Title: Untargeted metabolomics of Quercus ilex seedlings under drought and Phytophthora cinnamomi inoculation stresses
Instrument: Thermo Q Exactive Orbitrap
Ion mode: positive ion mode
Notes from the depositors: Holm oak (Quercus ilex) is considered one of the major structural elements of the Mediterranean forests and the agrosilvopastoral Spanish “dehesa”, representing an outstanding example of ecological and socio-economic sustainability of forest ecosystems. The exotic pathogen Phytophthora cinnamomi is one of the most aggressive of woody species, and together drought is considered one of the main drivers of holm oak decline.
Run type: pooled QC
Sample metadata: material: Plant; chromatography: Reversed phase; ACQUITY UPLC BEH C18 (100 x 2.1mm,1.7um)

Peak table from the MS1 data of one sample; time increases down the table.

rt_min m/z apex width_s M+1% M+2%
9.86 297.203 7.2e6 2 15 -
9.86 269.208 2.1e6 3 17 -
9.87 287.221 3.3e6 2 18 -
9.87 395.276 2.5e6 3 23 -
9.88 425.214 7.6e6 2 21 3
9.89 125.986 9.0e6 26 - -
9.89 499.375 2.3e6 3 33 -
9.90 647.339 3.2e6 3 37 -
9.90 286.310 1.4e6 3 19 -
9.90 467.349 1.4e6 3 28 -
9.91 694.400 3.5e6 2 38 9
9.91 393.308 2.7e6 2 23 -
9.91 371.326 2.1e6 2 25 -
9.91 350.175 1.7e6 2 55 -
9.91 242.284 1.6e6 3 17 -
9.91 761.326 1.3e6 2 30 -
9.92 335.257 1.7e6 2 20 -
9.92 497.310 1.7e6 2 32 -
9.92 405.260 1.5e6 2 29 -
9.92 335.219 1.4e6 2 - -
9.93 449.287 1.5e6 3 29 -
9.94 322.271 4.0e6 2 22 -
9.94 493.313 1.4e6 3 30 -
9.95 394.329 2.1e6 2 26 -
9.95 402.357 1.1e7 3 25 3
9.95 537.339 1.3e6 2 33 -
9.96 280.224 1.6e6 2 14 -
9.96 107.049 7.7e6 2 8 -
9.96 345.182 5.1e6 2 18 6
9.96 195.101 4.1e6 2 13 -
9.96 251.164 3.3e6 2 16 -
9.96 352.284 2.1e6 2 25 -
9.96 149.059 1.9e6 2 - -
9.96 391.179 1.3e6 2 20 -
9.98 499.375 1.5e6 3 36 -
9.99 397.292 6.2e6 3 24 -
9.99 591.271 5.0e6 4 41 9
9.99 325.162 1.4e6 2 - -
10.00 518.323 6.9e6 2 26 5
10.00 540.305 3.8e6 2 29 -
10.00 104.107 3.4e6 3 - -
10.00 278.639 3.3e6 2 28 -
10.00 298.274 3.0e6 3 18 -
10.00 280.263 2.5e6 3 22 -
10.00 336.229 1.4e6 3 - -
10.01 358.164 9.9e6 2 38 -
10.01 250.141 2.7e6 2 12 -
10.01 694.400 2.2e6 3 41 -
10.01 261.221 1.3e6 2 - -
10.01 322.271 3.9e6 2 20 -
10.01 725.365 1.7e6 2 45 -
10.01 249.182 1.7e6 2 19 -
10.02 476.277 2.3e6 2 27 -
10.03 281.247 7.9e6 2 21 -
10.03 299.258 3.8e6 2 22 -
10.03 140.068 2.1e6 47 - -
10.03 337.205 2.0e6 2 - -
10.03 319.224 1.9e6 3 19 -
10.03 307.260 2.8e6 2 21 -
10.04 250.214 2.7e6 2 15 -
10.05 228.232 3.7e6 2 14 -
10.05 274.214 3.3e6 6 15 -
10.06 194.115 3.3e6 2 9 -
10.07 493.328 1.3e6 3 30 -
10.08 532.347 5.5e6 2 30 7
10.08 497.310 3.8e6 2 29 -
10.08 553.277 3.6e6 2 30 9
10.08 599.273 2.5e6 2 31 -
10.08 335.258 2.5e6 2 20 -
10.08 261.221 1.6e6 2 19 25
10.08 605.290 1.6e6 2 - -
10.08 307.224 1.3e6 3 22 -
10.08 363.286 8.6e6 2 23 -
10.08 341.305 1.8e6 2 28 -
10.09 262.214 2.7e6 3 15 -
10.09 240.232 1.8e6 3 16 -
10.09 483.380 2.0e6 3 34 -
10.10 540.305 4.3e6 2 26 -
10.10 278.639 4.2e6 2 28 -
10.10 394.329 2.7e6 2 22 -
10.10 104.107 8.5e6 2 6 -
10.10 518.323 7.9e6 2 29 5
10.11 333.276 1.5e6 3 22 -
10.12 476.277 2.6e6 2 26 -
10.12 338.266 1.7e6 2 17 -
10.13 250.214 3.5e6 2 13 -
10.14 228.232 3.1e6 2 13 -
10.15 312.362 4.7e6 3 25 -
10.16 701.371 6.2e6 2 34 9
10.16 532.347 5.3e6 2 31 -
10.16 485.112 3.0e6 2 35 22
10.16 553.277 2.7e6 3 28 -
10.16 473.362 2.5e6 2 33 -
10.16 599.273 2.2e6 2 29 -
10.16 359.172 2.1e6 2 34 -
10.16 261.221 1.7e6 2 26 -
10.16 455.351 1.6e6 3 33 -
10.16 605.290 1.5e6 2 28 -
10.16 355.284 1.5e6 2 22 -
10.17 277.138 1.1e7 2 28 -
10.17 345.240 7.2e6 2 21 -
10.17 305.246 2.2e6 5 27 -
10.18 371.162 2.2e6 12 - -
10.19 463.266 8.9e6 5 26 -
10.19 323.255 5.8e6 2 20 -
10.19 283.263 2.3e6 3 23 -
10.20 739.381 2.4e6 2 52 -
10.21 312.184 5.2e6 2 16 -
10.21 477.438 4.9e6 2 26 -
10.21 266.188 2.1e6 2 22 -
10.21 149.023 3.3e6 6 - -
10.22 381.276 4.1e6 2 28 -
10.23 172.133 4.8e6 2 9 -
10.23 270.315 3.5e6 2 17 -
10.23 194.115 2.8e6 2 - -
10.23 368.219 2.4e6 2 21 -
10.24 316.203 6.8e6 5 20 8
10.24 362.200 2.4e6 4 - -
10.24 261.221 2.3e6 4 23 15
10.24 262.214 2.3e6 2 15 -
10.24 520.339 2.1e6 2 29 -
10.24 240.232 1.7e6 2 - -
10.24 104.107 1.6e6 2 - -
10.25 384.193 5.6e6 2 27 -
10.25 701.371 4.3e6 2 39 9
10.25 430.388 3.5e6 3 30 -
10.25 395.062 1.9e6 2 28 -
10.25 359.172 1.8e6 2 41 -
10.25 297.240 3.0e6 4 15 -
10.25 250.086 1.4e6 2 - -
10.27 369.276 1.6e6 3 28 -
10.27 477.333 4.2e6 2 35 -
10.27 263.198 1.6e6 2 - -
10.27 365.266 1.4e6 3 19 -
10.28 341.266 6.2e6 4 24 -
10.29 385.292 9.1e6 3 22 -
10.29 497.359 5.6e6 2 32 6
10.29 380.337 1.4e6 4 - -
10.29 429.318 1.0e7 3 25 4
10.29 473.344 6.5e6 3 28 5
10.29 353.268 3.1e6 2 22 -
10.29 468.389 2.3e6 3 24 -
10.29 512.415 2.1e6 3 - -
10.29 391.224 1.8e6 2 24 -
10.30 125.986 9.6e6 28 - -
10.30 517.370 4.2e6 3 32 -
10.30 561.396 2.6e6 3 - -
10.31 539.318 1.2e7 2 32 5
10.31 278.145 1.9e6 2 31 -
10.31 424.362 1.6e6 4 24 -
10.32 355.282 5.2e6 7 21 -
10.32 368.219 2.3e6 2 20 -
10.32 109.101 1.9e6 2 - -
10.32 210.110 1.7e6 2 - -
10.32 172.133 8.7e6 2 10 -
10.32 194.115 6.7e6 2 10 -
10.32 237.221 5.5e6 2 14 -
10.32 165.112 2.7e6 2 - -
10.32 188.128 2.6e6 2 - -
10.32 187.133 2.3e6 2 - -
10.32 285.290 2.1e6 2 - -
10.32 406.187 1.6e6 2 - -
10.32 219.210 1.6e6 2 - -
10.32 322.222 1.6e6 2 - -
10.32 306.240 1.5e6 2 - -
10.32 299.305 1.4e6 2 32 -
10.32 273.221 1.3e6 2 - -
10.33 507.488 7.8e6 2 35 -
10.33 292.203 7.4e6 3 22 7
10.33 344.217 3.3e6 2 17 -
10.33 554.381 1.3e6 3 36 -
10.34 677.371 5.0e6 2 35 9
10.34 279.646 2.0e6 2 - -
10.34 347.172 1.9e6 2 - -
10.34 104.107 4.5e6 2 - -
10.34 333.239 3.7e6 5 23 -
10.34 520.339 2.9e6 2 28 -
10.34 542.321 1.8e6 2 24 -
10.36 313.177 4.0e6 2 23 -
10.36 277.213 2.5e6 2 - -
10.36 302.245 2.4e6 2 14 -
10.36 478.292 2.0e6 2 21 -
10.37 325.234 7.1e6 2 20 6
10.37 326.200 1.4e6 3 19 -
10.37 353.268 6.2e6 2 21 -
10.37 391.224 3.9e6 2 24 11
10.37 370.295 2.8e6 2 20 -
10.37 437.220 2.6e6 2 27 -
10.38 253.213 6.6e6 2 15 -
10.38 425.287 3.4e6 2 25 -
10.38 367.281 2.8e6 4 22 -
10.39 465.282 1.5e6 4 - -
10.39 539.318 1.3e7 2 30 6
10.39 278.145 1.7e6 2 - -
10.40 376.318 7.0e6 2 24 -
10.40 374.302 6.2e6 2 22 -
10.40 745.412 2.2e6 3 44 14
10.40 336.326 1.9e6 2 23 -
10.40 352.320 1.3e6 2 - -
10.41 439.302 3.1e6 2 24 -
10.41 275.258 2.6e6 2 19 -
10.41 315.253 3.8e6 2 20 -
10.41 335.255 3.1e6 2 19 -
10.42 385.292 8.7e6 2 24 -
10.42 347.172 3.2e6 2 30 -
10.42 331.284 2.1e6 2 - -
10.43 677.371 9.2e6 2 36 7
10.43 497.359 7.5e6 2 35 6
10.43 429.318 7.0e6 2 23 -
10.43 473.344 4.7e6 2 27 -
10.43 517.370 3.2e6 2 29 -
10.43 561.397 2.3e6 2 31 -
10.43 605.423 1.5e6 2 32 -
10.44 679.417 1.5e6 2 45 -
10.45 134.996 1.1e7 103 - -
10.45 90.976 9.1e6 44 - -
10.45 357.203 4.6e6 2 21 -
10.45 309.239 1.6e6 2 - -
10.45 479.349 1.3e6 6 - -
10.45 267.229 1.5e6 2 - -
10.46 425.377 7.5e6 2 33 -
10.47 149.023 3.7e6 22 - -
10.47 370.232 8.6e6 2 26 -
10.47 325.321 4.8e6 2 19 -
10.47 245.226 4.7e6 2 18 -
10.47 348.238 4.3e6 2 25 -
10.47 311.305 4.2e6 2 23 -
10.47 299.237 2.5e6 1 40 -
10.47 432.203 2.3e6 2 23 -
10.47 438.219 1.9e6 2 21 -
10.47 75.560 1.8e6 2 - -
10.47 184.169 1.8e6 2 - -
10.47 198.185 1.6e6 2 - -
10.47 380.187 1.5e6 2 - -
10.47 323.304 1.3e6 2 - -
10.47 170.154 1.3e6 2 - -
10.48 311.255 7.7e6 4 17 -
10.48 339.337 2.2e6 2 26 -
10.48 580.396 2.1e6 3 40 -
10.48 559.131 1.8e6 2 - -
10.49 829.506 3.2e6 2 45 -
10.49 515.318 2.0e6 2 27 -
10.49 423.239 1.3e6 2 62 -
10.50 394.352 3.5e6 3 26 -
10.50 575.412 3.0e6 5 38 -
10.50 544.336 2.9e6 2 22 -
10.50 280.655 2.8e6 2 38 -
10.50 438.378 2.5e6 3 32 -
10.50 377.325 2.1e6 3 23 -
10.50 351.250 2.0e6 5 20 -
10.50 350.326 1.6e6 3 27 -
10.50 619.438 1.6e6 5 37 -
10.50 703.386 1.4e6 2 48 -
10.50 151.096 1.3e6 3 - -
10.51 487.360 1.1e7 3 26 5
10.51 531.386 5.4e6 4 31 -
10.51 522.355 4.3e6 2 30 -
10.51 277.213 3.4e6 2 16 -
10.51 482.404 3.1e6 3 27 -
10.51 526.431 2.5e6 4 33 -
10.52 104.107 1.2e7 3 5 -
10.52 497.360 2.8e6 2 42 -
10.52 326.245 2.0e6 2 24 -
10.52 377.266 7.2e6 2 23 -
10.52 496.339 5.9e6 2 28 -
10.52 501.354 5.1e6 3 28 -
10.52 518.321 4.3e6 2 27 -
10.52 267.647 2.9e6 2 29 -
10.53 349.271 6.1e6 2 24 -
10.53 327.289 1.6e6 2 - -
10.53 454.292 1.5e6 2 21 -
10.53 616.527 2.1e6 2 37 -
10.54 352.215 3.2e6 2 16 -
10.54 615.422 1.6e6 3 40 -
10.54 306.219 1.6e6 3 - -
10.54 325.235 1.6e6 2 - -
10.54 399.241 8.2e6 2 23 -
10.54 353.245 7.1e6 3 21 8
10.54 405.258 5.2e6 2 23 -
10.54 315.289 5.0e6 2 19 -
10.54 265.252 4.3e6 2 20 -
10.54 360.347 2.5e6 2 24 -
10.54 604.527 2.4e6 2 44 -
10.54 651.553 2.4e6 2 37 -
10.54 346.331 1.4e6 2 - -
10.55 439.356 8.2e6 2 33 -
10.55 423.361 2.5e6 2 38 -
10.55 441.372 9.5e6 2 34 5
10.55 481.313 3.8e6 2 29 -
10.55 162.991 2.1e6 14 - -
10.56 541.334 5.9e6 2 28 15
10.56 505.253 1.3e6 3 - -
10.57 337.307 9.2e6 2 21 -
10.57 515.318 3.6e6 2 31 -
10.57 441.282 1.9e6 4 - -
10.58 339.250 2.3e6 2 18 -
10.59 323.195 1.1e7 2 19 -
10.59 256.263 1.1e7 2 17 -
10.59 301.201 4.0e6 2 22 13
10.59 363.184 3.2e6 2 22 -
10.59 301.214 3.2e6 2 - -
10.59 333.151 2.0e6 2 20 70
10.59 393.240 1.8e6 2 - -
10.59 391.183 1.6e6 2 23 -
10.59 385.166 1.4e6 2 - -
10.59 499.128 1.4e6 2 44 24
10.59 104.107 6.4e6 2 7 -
10.59 522.355 3.4e6 2 30 -
10.59 544.337 2.3e6 2 30 -
10.59 280.655 2.2e6 2 - -
10.59 279.232 2.0e6 2 19 -
10.60 365.266 2.0e6 2 26 -
10.60 501.354 1.8e6 2 - -
10.61 497.359 2.6e6 3 36 -
10.62 306.279 2.3e6 2 25 -
10.62 322.271 2.2e6 2 19 -
10.63 328.261 8.9e6 2 24 -
10.63 351.250 2.5e6 2 - -
10.63 140.068 1.4e6 14 - -
10.63 90.976 1.1e7 7 - -
10.63 469.081 1.3e6 2 39 -
10.64 439.356 9.6e6 3 31 -
10.64 479.349 6.4e6 5 34 -
10.64 541.335 4.3e6 2 31 -
10.64 191.179 2.4e6 4 21 -
10.64 501.331 1.4e6 3 31 -
10.65 340.215 9.7e6 2 16 -
10.65 294.219 5.0e6 2 24 8
10.65 207.174 3.0e6 3 14 -
10.65 511.519 2.4e6 2 34 -
10.65 346.232 1.3e6 2 - -
10.66 335.255 2.4e6 3 19 -
10.66 736.620 1.3e6 2 53 -
10.67 125.986 1.0e7 15 - -
10.67 423.362 6.5e6 2 33 -
10.67 543.335 5.9e6 2 34 8
10.67 376.318 4.4e6 2 23 -
10.67 457.367 2.4e6 4 36 -
10.67 497.339 1.3e6 4 40 -
10.67 441.372 8.9e6 2 32 3
10.67 549.352 1.4e6 2 38 -
10.67 458.398 1.3e6 2 37 -
10.68 325.271 4.6e6 3 20 -
10.69 88.112 3.5e6 66 - -
10.69 90.976 1.1e7 3 - -
10.69 369.297 1.1e7 3 23 -
10.69 413.323 1.1e7 3 22 3
10.69 457.349 7.5e6 3 24 -
10.69 353.266 6.6e6 2 21 -
10.69 501.375 3.5e6 3 29 -
10.69 545.402 1.9e6 4 27 -
10.69 408.368 1.4e6 3 27 -
10.70 74.096 8.6e6 66 - -
10.70 303.231 1.5e6 2 - -
10.70 348.287 1.3e6 2 - -
10.71 290.245 4.4e6 2 16 -
10.71 505.253 1.3e6 3 25 -
10.71 268.263 4.1e6 2 18 -
10.72 306.786 1.9e6 3 - -
10.72 370.224 1.7e6 2 - -
10.72 284.536 1.6e6 2 - -
10.73 301.252 1.0e7 2 30 -
10.73 327.336 8.7e6 3 24 -
10.73 313.320 6.3e6 2 22 -
10.73 441.888 6.3e6 2 64 -
10.73 647.502 6.1e6 2 44 11
10.73 350.253 5.1e6 2 22 16
10.73 434.218 4.8e6 2 30 -
10.73 382.203 4.0e6 3 27 55
10.73 440.235 3.9e6 2 28 -
10.73 247.242 3.8e6 2 15 -
10.73 76.064 3.6e6 2 - -
10.73 325.321 3.3e6 2 - -
10.73 149.023 3.2e6 6 - -
10.73 70.568 2.8e6 2 - -
10.73 79.075 2.8e6 5 - -
10.73 418.202 2.3e6 3 28 -
10.73 390.198 2.1e6 3 - -
10.73 361.234 2.0e6 3 - -
10.73 582.524 2.0e6 1 91 -
10.73 280.048 1.6e6 2 27 -
10.73 73.239 1.5e6 2 - -
10.73 382.279 4.3e6 3 37 -
10.73 341.353 4.0e6 3 32 -
10.73 502.206 2.6e6 2 22 -
10.73 582.412 2.1e6 3 38 -
10.73 424.219 1.5e6 2 - -
10.73 392.194 1.4e6 2 - -
10.73 631.525 1.3e6 2 61 -
10.74 306.791 1.9e6 2 - -
10.74 356.279 1.3e6 3 - -
10.74 482.382 1.4e6 3 - -
10.75 485.359 2.5e6 2 29 -
10.76 379.281 7.6e6 2 22 -
10.76 415.236 3.0e6 2 24 -
10.76 634.537 2.6e6 2 41 -
10.76 331.284 2.1e6 2 - -
10.76 495.380 1.5e6 2 30 -
10.76 313.273 1.3e6 2 - -
10.77 162.991 1.9e6 2 - -
